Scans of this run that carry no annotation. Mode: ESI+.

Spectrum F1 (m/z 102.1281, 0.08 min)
58.0658 <0.04>, 60.0453 <0.90>, 60.0817 <0.28>, 74.0966 <0.03>, 102.1260 <1.00>

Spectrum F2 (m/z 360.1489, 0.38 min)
96.9197 <0.03>, 112.8931 <1.00>, 114.8901 <0.25>, 127.0361 <0.03>, 136.9360 <0.03>, 145.0469 <0.04>,
163.0549 <0.02>, 163.0709 <0.05>, 244.7800 <0.06>, 258.9503 <0.16>, 261.9244 <0.05>, 262.7512 <0.12>,
262.9167 <0.05>, 276.8938 <0.07>, 277.8977 <0.14>, 278.8920 <0.24>, 286.7959 <0.04>, 302.7353 <0.02>,
360.1504 <0.08>

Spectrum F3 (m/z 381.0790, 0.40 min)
112.8955 <0.10>, 114.8921 <0.09>, 116.8912 <0.06>, 118.8875 <0.02>, 136.9384 <0.02>, 138.9368 <0.01>,
150.9909 <0.02>, 217.0792 <0.01>, 238.8960 <0.02>, 240.8811 <0.01>, 246.7833 <0.02>, 262.9217 <0.01>,
280.8986 <0.03>, 282.8943 <0.02>, 282.9419 <0.01>, 283.0137 <0.03>, 283.0344 <0.06>, 298.8686 <0.04>,
298.9085 <0.01>, 298.9312 <0.02>, 299.0074 <0.51>, 299.0827 <0.01>, 299.1220 <0.02>, 320.9041 <0.02>,
381.0782 <1.00>

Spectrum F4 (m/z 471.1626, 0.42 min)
96.9250 <0.01>, 136.9397 <0.21>, 218.9427 <0.15>, 234.9175 <0.01>, 290.9056 <0.11>, 291.0367 <0.01>,
291.0747 <0.01>, 372.9084 <0.01>, 373.0775 <0.01>, 373.1061 <0.01>, 388.8838 <0.01>, 389.0973 <0.01>,
471.1632 <1.00>

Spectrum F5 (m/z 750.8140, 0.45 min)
112.8950 <0.07>, 136.9394 <0.11>, 176.8731 <0.05>, 218.9419 <0.14>, 234.9170 <0.13>, 236.9142 <0.04>,
276.9016 <0.09>, 292.8748 <0.74>, 300.9463 <0.10>, 302.9442 <0.04>, 308.8490 <0.10>, 316.9188 <0.28>,
318.9178 <0.12>, 332.8932 <0.09>, 334.8939 <0.04>, 374.8785 <0.06>, 390.8538 <0.08>, 398.9227 <0.07>,
400.9178 <0.04>, 414.9005 <0.04>, 416.8929 <0.05>, 456.8812 <0.16>, 472.8545 <0.49>, 488.8295 <0.13>,
489.0887 <0.05>, 496.8998 <0.12>, 498.8972 <0.12>, 554.8581 <0.34>, 570.8329 <0.50>, 578.8999 <0.05>,
586.8049 <0.05>, 594.8759 <0.03>, 652.7887 <0.03>, 652.8373 <0.47>, 668.8090 <0.04>, 750.8181 <1.00>

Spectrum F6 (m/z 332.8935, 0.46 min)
136.9404 <1.00>, 234.9172 <0.62>, 332.8937 <0.12>

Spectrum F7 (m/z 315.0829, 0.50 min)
88.1128 <0.06>, 96.9310 <0.01>, 150.9785 <0.05>, 151.1471 <0.02>, 176.8752 <0.06>, 195.1382 <0.03>,
233.0526 <0.01>, 254.8726 <0.03>, 283.1909 <0.02>, 297.1431 <0.04>, 297.2441 <0.03>, 315.0836 <1.00>

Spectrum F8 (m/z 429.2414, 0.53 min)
102.1313 <0.15>, 105.0709 <0.27>, 119.0859 <0.21>, 133.0660 <1.00>, 136.9395 <0.29>, 160.8998 <0.15>,
193.0467 <0.10>, 242.9763 <0.11>, 270.8768 <0.63>, 279.1236 <0.15>, 285.0047 <0.12>, 287.0180 <0.16>,
310.2824 <0.22>, 327.1536 <0.32>, 331.1617 <0.13>, 342.1786 <0.18>, 346.9769 <0.22>, 368.8510 <0.99>,
368.9955 <0.45>, 369.0054 <0.15>, 400.1765 <0.21>, 400.1943 <0.10>, 401.1902 <0.29>, 411.1945 <0.15>,
412.1793 <0.26>, 414.2039 <0.38>

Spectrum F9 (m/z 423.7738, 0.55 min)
131.0851 <0.04>, 279.1586 <0.25>, 323.1550 <0.20>, 378.2643 <1.00>, 379.2684 <0.07>, 406.1812 <0.08>,
406.2310 <0.15>

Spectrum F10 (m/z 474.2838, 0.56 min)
59.0630 <0.06>, 88.0792 <0.06>, 88.1128 <0.64>, 376.0786 <0.01>, 398.2415 <0.05>, 414.2079 <0.26>,
416.2191 <0.01>, 432.2229 <0.06>, 457.2726 <0.05>, 474.2809 <1.00>

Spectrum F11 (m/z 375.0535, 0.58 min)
88.1127 <0.24>, 112.8985 <0.27>, 149.0611 <0.60>, 209.1263 <0.08>, 256.9673 <0.92>, 276.9009 <0.28>,
291.1886 <0.29>, 302.1878 <1.00>, 340.2539 <0.62>

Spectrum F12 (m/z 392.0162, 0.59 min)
149.0229 <0.20>, 150.0266 <0.15>, 163.1509 <0.03>, 224.1467 <0.03>, 292.2039 <0.09>, 293.1842 <0.02>,
294.2040 <0.05>, 308.1946 <0.05>, 350.9840 <0.07>, 374.2453 <0.06>, 376.2567 <1.00>

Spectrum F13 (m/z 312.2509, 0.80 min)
88.1123 <0.01>, 91.0514 <0.02>, 96.0416 <0.04>, 128.0639 <0.02>, 139.1196 <0.05>, 143.0573 <0.02>,
144.0628 <0.28>, 149.0233 <0.02>, 163.0749 <0.04>, 187.1145 <0.03>, 221.1518 <0.01>, 221.2100 <0.04>,
256.1405 <0.02>, 267.2185 <0.13>, 268.2261 <0.08>, 280.1969 <0.03>, 294.2444 <0.02>, 295.1965 <0.05>,
295.2171 <0.04>, 295.2289 <0.06>, 312.2516 <1.00>

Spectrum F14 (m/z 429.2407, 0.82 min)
59.0615 <0.02>, 74.9990 <0.04>, 98.9845 <0.54>, 119.0848 <0.05>, 149.0625 <0.02>, 208.9531 <0.77>,
309.1695 <0.04>, 313.1200 <0.06>, 318.9211 <1.00>, 320.2975 <0.02>, 331.1279 <0.05>, 369.1894 <0.06>,
371.1699 <0.04>, 412.2247 <0.04>, 429.2371 <0.85>

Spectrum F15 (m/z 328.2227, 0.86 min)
57.0715 <0.03>, 88.1155 <0.05>, 98.9844 <0.17>, 128.9543 <0.02>, 153.0693 <0.06>, 160.0367 <0.07>,
175.9948 <0.02>, 176.9895 <0.09>, 208.1303 <0.08>, 216.0326 <0.10>, 227.0985 <0.04>, 229.0905 <0.06>,
234.0400 <0.06>, 239.2505 <0.06>, 251.9981 <0.11>, 252.0463 <0.07>, 265.1564 <0.02>, 293.2433 <0.07>,
311.1797 <0.05>, 311.2207 <0.07>, 328.2219 <1.00>

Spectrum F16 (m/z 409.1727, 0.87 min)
57.0736 <0.01>, 153.0836 <0.02>, 195.1218 <0.02>, 196.1238 <0.02>, 207.1131 <0.02>, 224.1380 <0.01>,
290.2733 <0.01>, 290.8555 <0.01>, 307.1472 <0.01>, 308.1934 <0.06>, 309.1081 <0.01>, 349.0670 <0.01>,
374.2470 <0.02>, 392.2538 <0.11>, 392.2855 <0.01>, 409.1678 <1.00>

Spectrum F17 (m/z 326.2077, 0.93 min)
88.1190 <0.04>, 98.9847 <0.04>, 128.0623 <0.02>, 174.9898 <0.05>, 181.0159 <0.01>, 183.0974 <0.04>,
185.0974 <0.03>, 201.1248 <0.11>, 230.2473 <0.10>, 251.0099 <0.01>, 285.1654 <0.08>, 309.2263 <0.29>,
326.2098 <1.00>

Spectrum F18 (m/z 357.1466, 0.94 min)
55.0589 <0.01>, 59.0620 <0.10>, 81.0660 <0.01>, 88.1111 <0.03>, 128.0655 <0.01>, 141.0891 <0.02>,
165.0871 <0.01>, 181.1232 <0.02>, 193.1182 <0.01>, 214.9529 <0.08>, 256.9589 <0.02>, 256.9691 <0.03>,
265.1862 <0.02>, 269.1736 <0.01>, 279.2340 <0.03>, 289.2162 <0.02>, 296.9559 <0.09>, 297.2424 <0.03>,
307.2238 <0.03>, 321.2759 <0.03>, 338.9637 <0.02>, 338.9747 <0.01>, 339.0144 <0.01>, 339.1950 <0.02>,
339.2210 <0.01>, 340.2577 <0.04>, 357.1467 <1.00>

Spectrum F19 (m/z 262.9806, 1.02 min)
88.1142 <0.04>, 93.0684 <0.02>, 97.0990 <0.02>, 101.0079 <0.10>, 104.9921 <0.78>, 107.0903 <0.09>,
143.0220 <0.23>, 143.0558 <0.05>, 161.0620 <0.21>, 161.1085 <0.25>, 175.0805 <0.09>, 180.9781 <0.06>,
203.0749 <0.16>, 203.1106 <0.03>, 245.2262 <0.05>, 262.9828 <1.00>

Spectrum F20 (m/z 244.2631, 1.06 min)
55.0577 <0.02>, 57.0722 <0.03>, 57.0805 <0.01>, 62.0612 <0.05>, 62.0755 <0.01>, 81.0717 <0.01>,
81.0788 <0.01>, 82.9985 <0.02>, 83.0113 <0.01>, 83.0870 <0.01>, 95.0845 <0.01>, 98.9754 <0.01>,
101.0066 <0.05>, 107.0870 <0.01>, 111.0056 <0.01>, 119.0181 <0.01>, 122.1242 <0.01>, 124.0206 <0.02>,
134.1033 <0.01>, 142.0368 <0.01>, 143.0171 <0.02>, 143.0560 <0.04>, 161.0672 <0.02>, 163.1495 <0.01>,
173.1331 <0.01>, 180.1764 <0.01>, 184.0829 <0.07>, 184.1087 <0.01>, 203.1119 <0.02>, 208.1682 <0.04>,
226.1803 <0.19>, 227.1662 <0.04>, 227.1998 <0.09>, 244.2633 <1.00>

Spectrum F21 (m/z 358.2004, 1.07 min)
88.1119 <0.05>, 91.0559 <0.11>, 98.9750 <0.05>, 149.0210 <0.12>, 205.0831 <0.07>, 214.9543 <0.03>,
216.9501 <0.02>, 239.0664 <0.03>, 255.1892 <0.03>, 256.9636 <1.00>, 265.0653 <0.02>, 274.9751 <0.33>,
281.2444 <0.03>, 284.2333 <0.04>, 285.2382 <0.11>, 291.2320 <0.06>, 292.9897 <0.09>, 309.2066 <0.03>,
309.2408 <0.10>, 313.1427 <0.31>, 316.0104 <0.02>, 323.2555 <0.03>, 341.0942 <0.71>, 341.2294 <0.07>,
341.2644 <0.08>, 342.1927 <0.02>, 358.1994 <0.56>

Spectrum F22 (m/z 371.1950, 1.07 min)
55.0629 <0.03>, 57.0755 <0.06>, 59.0622 <1.00>, 71.0884 <0.06>, 83.0499 <0.08>, 101.0593 <0.08>,
111.0442 <0.26>, 129.0544 <0.49>, 147.0665 <0.08>, 151.1172 <0.03>, 175.0161 <0.03>, 241.1793 <0.12>,
251.0533 <0.04>, 259.1897 <0.11>, 268.2607 <0.68>, 288.9904 <0.03>, 289.1476 <0.02>, 310.8982 <0.05>,
311.0176 <0.05>, 311.1861 <0.06>, 336.2912 <0.03>, 355.0561 <0.11>

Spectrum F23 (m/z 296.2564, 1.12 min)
57.0716 <0.02>, 121.0308 <0.02>, 149.0220 <0.99>, 205.0840 <0.20>, 223.0952 <0.04>, 240.0864 <0.03>,
251.1873 <0.03>, 279.1579 <0.17>, 296.2549 <1.00>

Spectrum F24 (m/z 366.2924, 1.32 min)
88.1133 <1.00>, 91.0556 <0.06>, 238.2518 <0.06>, 279.0911 <0.04>, 330.3165 <0.21>, 348.2905 <0.03>,
349.2962 <0.10>, 366.2911 <0.88>

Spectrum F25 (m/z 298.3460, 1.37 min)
55.0571 <0.03>, 57.0716 <0.02>, 95.0846 <0.03>, 98.9769 <0.02>, 130.9372 <0.02>, 186.9987 <0.04>,
196.9275 <0.02>, 250.2508 <0.06>, 256.9622 <0.16>, 263.2388 <0.05>, 274.9721 <0.04>, 280.2624 <1.00>,
281.1711 <0.03>, 281.2445 <0.02>, 298.3456 <0.83>

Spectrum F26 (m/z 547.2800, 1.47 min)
59.0629 <0.17>, 71.0875 <0.02>, 89.0616 <0.03>, 119.0850 <0.07>, 121.0642 <0.05>, 124.9952 <0.02>,
133.0847 <0.07>, 134.0910 <0.01>, 165.0917 <0.03>, 177.1102 <0.05>, 184.0716 <0.24>, 185.0748 <0.06>,
209.1172 <0.03>, 247.2070 <0.04>, 248.2077 <0.04>, 291.2325 <0.07>, 292.2358 <0.05>, 316.1823 <0.02>,
383.1411 <0.04>, 384.2774 <0.01>, 401.1552 <0.02>, 403.2318 <0.05>, 404.2357 <0.08>, 425.1549 <0.01>,
426.1538 <0.02>, 427.1475 <0.03>, 445.1740 <0.04>, 485.0052 <0.01>, 487.0992 <0.02>, 488.2223 <0.02>,
529.3508 <0.04>, 530.3761 <0.61>, 547.2775 <1.00>

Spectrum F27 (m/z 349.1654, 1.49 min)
59.0626 <0.02>, 98.9841 <0.01>, 195.1308 <0.11>, 226.8719 <0.06>, 267.1613 <0.56>, 272.9827 <0.03>,
285.1747 <0.43>, 286.8926 <0.04>, 303.1814 <0.07>, 349.1684 <1.00>

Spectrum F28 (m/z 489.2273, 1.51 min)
59.0627 <0.01>, 79.0537 <0.01>, 103.0541 <0.02>, 105.0695 <0.41>, 111.0459 <0.01>, 119.0488 <0.10>,
142.0751 <0.01>, 157.1013 <0.01>, 181.0511 <0.01>, 191.0697 <0.01>, 195.1239 <0.01>, 203.1036 <0.03>,
229.0848 <0.04>, 231.0977 <0.02>, 245.0719 <0.01>, 247.0986 <0.01>, 249.1102 <0.02>, 259.0796 <0.01>,
265.1075 <0.01>, 293.1002 <0.02>, 353.1758 <0.02>, 367.1455 <0.01>, 369.1675 <0.07>, 383.1396 <0.05>,
383.1549 <0.03>, 392.3477 <0.03>, 429.1348 <0.01>, 429.2547 <0.01>, 431.1545 <0.01>, 489.2250 <1.00>

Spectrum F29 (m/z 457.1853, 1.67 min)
104.9921 <0.03>, 277.2029 <0.04>, 295.2109 <0.02>, 299.1947 <0.31>, 311.1916 <0.01>, 315.1653 <0.01>,
337.2282 <0.03>, 337.2569 <0.03>, 355.2273 <0.01>, 355.2408 <0.01>, 375.1832 <0.06>, 375.6883 <0.01>,
397.2807 <0.02>, 397.3114 <0.01>, 399.1435 <0.02>, 415.1693 <0.01>, 415.2144 <0.01>, 427.2383 <0.05>,
439.2809 <0.01>, 439.3373 <0.03>, 457.1837 <1.00>

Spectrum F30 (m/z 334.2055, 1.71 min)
67.0563 <0.02>, 71.9537 <0.04>, 81.0716 <0.02>, 91.0561 <0.06>, 150.0661 <0.03>, 217.1904 <0.03>,
219.1744 <0.19>, 223.0996 <0.03>, 242.2762 <0.06>, 293.1792 <1.00>, 299.1893 <0.04>, 311.1903 <0.46>

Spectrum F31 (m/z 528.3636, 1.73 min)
86.0966 <0.01>, 104.1065 <0.01>, 122.0702 <0.03>, 123.0727 <0.01>, 131.0078 <0.02>, 161.0176 <0.01>,
184.0730 <0.08>, 289.2694 <0.01>, 311.2585 <0.01>, 339.2877 <0.12>, 345.2978 <0.05>, 387.2899 <0.07>,
406.2775 <0.01>, 407.2838 <0.03>, 425.2605 <0.02>, 469.2914 <0.31>, 485.2606 <0.01>, 487.8571 <0.01>,
492.2427 <0.01>, 510.3000 <0.02>, 511.4604 <0.01>, 526.6562 <0.01>, 528.3630 <1.00>

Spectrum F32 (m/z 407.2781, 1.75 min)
57.0711 <0.02>, 69.0706 <0.04>, 71.0867 <0.03>, 111.1161 <0.02>, 129.1261 <0.03>, 149.0221 <0.83>,
155.0094 <0.12>, 167.0332 <0.12>, 253.2491 <0.03>, 261.1502 <0.04>, 277.1414 <0.03>, 279.1594 <0.06>,
321.2154 <0.03>, 347.1911 <0.06>, 349.2139 <0.05>, 389.2355 <0.06>, 389.2683 <0.04>, 389.3416 <0.02>,
407.2745 <1.00>

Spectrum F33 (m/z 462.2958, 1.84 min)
149.0464 <0.04>, 297.0002 <0.02>, 299.1871 <0.03>, 341.0182 <0.11>, 341.9496 <0.09>, 343.1996 <0.03>,
388.1874 <0.01>, 401.1487 <0.01>, 402.1522 <0.05>, 402.2001 <0.18>, 427.2999 <0.02>, 429.0885 <0.09>,
445.1184 <0.13>, 462.2957 <1.00>

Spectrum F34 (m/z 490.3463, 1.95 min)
59.0623 <0.28>, 59.0912 <0.01>, 88.1167 <0.01>, 100.1137 <0.03>, 127.0731 <0.01>, 131.0791 <0.01>,
135.0858 <0.01>, 283.2624 <0.01>, 326.2205 <0.03>, 327.2857 <0.04>, 327.2966 <0.01>, 401.9813 <0.01>,
421.3646 <0.01>, 429.2305 <0.03>, 430.2644 <0.01>, 447.2446 <0.10>, 447.2694 <0.01>, 449.2990 <0.01>,
455.3043 <0.01>, 455.3367 <0.12>, 472.3599 <0.06>, 473.1454 <0.04>, 473.2591 <0.02>, 473.3772 <0.02>,
488.7769 <0.01>, 488.8050 <0.01>, 490.3478 <1.00>

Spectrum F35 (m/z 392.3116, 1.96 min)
81.0211 <0.01>, 98.9765 <0.01>, 113.1403 <0.01>, 149.0223 <0.15>, 150.0280 <0.10>, 150.0898 <0.01>,
157.1209 <0.02>, 164.1046 <0.01>, 167.0354 <0.01>, 221.1730 <0.04>, 233.1703 <0.01>, 250.1746 <0.02>,
262.1789 <0.24>, 271.9420 <0.03>, 276.1940 <0.10>, 329.2466 <0.01>, 374.3047 <0.07>, 375.3139 <0.04>,
376.2637 <0.03>, 392.3116 <1.00>

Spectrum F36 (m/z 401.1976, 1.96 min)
59.0660 <0.03>, 88.1139 <0.04>, 135.1156 <0.01>, 143.0837 <0.01>, 239.1792 <0.01>, 316.9599 <0.02>,
319.1924 <0.21>, 337.2038 <0.03>, 341.0904 <0.10>, 341.1775 <0.03>, 383.3367 <0.03>, 401.1964 <1.00>

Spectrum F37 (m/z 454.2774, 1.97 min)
81.0184 <0.06>, 150.0889 <0.03>, 164.1050 <0.05>, 178.1224 <0.08>, 192.1338 <0.02>, 206.1449 <0.01>,
220.1677 <0.14>, 221.1741 <0.10>, 248.1629 <0.01>, 250.1756 <0.09>, 264.1918 <0.07>, 266.1728 <0.31>,
292.1882 <0.08>, 301.1394 <0.03>, 313.2834 <0.05>, 334.1727 <0.03>, 338.1923 <0.17>, 413.2698 <0.15>,
454.2812 <1.00>

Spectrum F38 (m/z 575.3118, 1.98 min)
59.0629 <0.10>, 59.0704 <0.04>, 149.0223 <0.03>, 165.0918 <0.02>, 205.0865 <0.02>, 206.0902 <0.03>,
279.1591 <0.11>, 280.1638 <0.06>, 297.2406 <0.38>, 411.3033 <0.01>, 428.3069 <0.04>, 455.1524 <0.01>,
458.2846 <0.02>, 474.2683 <0.09>, 573.4570 <0.05>, 575.3088 <1.00>

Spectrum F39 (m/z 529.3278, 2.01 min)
86.0961 <0.02>, 104.1080 <0.09>, 162.9487 <0.02>, 180.9577 <0.01>, 184.0733 <0.01>, 222.0231 <0.01>,
240.1004 <0.02>, 259.2380 <0.01>, 309.2002 <0.01>, 316.9463 <0.01>, 327.2895 <0.04>, 328.3037 <0.01>,
433.2086 <0.01>, 445.2016 <0.03>, 463.2081 <0.03>, 477.7786 <0.01>, 489.2313 <0.03>, 490.7865 <0.02>,
492.2685 <0.01>, 492.2888 <0.01>, 492.3470 <0.14>, 493.3475 <0.02>, 499.7937 <0.04>, 500.2945 <0.02>,
529.3273 <1.00>

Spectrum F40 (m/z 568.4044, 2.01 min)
104.1080 <0.03>, 184.0727 <0.10>, 492.3463 <0.07>, 508.7336 <0.03>, 510.3542 <1.00>, 568.4100 <0.10>

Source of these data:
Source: Homo sapiens
Sample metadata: method: QTOF positive mode; treatment: oleic acid; time: 24 h; material: cells; medium: delipidated serum DMEM; strain: Huh7 Lok cell line; genotype: PPP1R3B overexpression; dose: 200 uM
Data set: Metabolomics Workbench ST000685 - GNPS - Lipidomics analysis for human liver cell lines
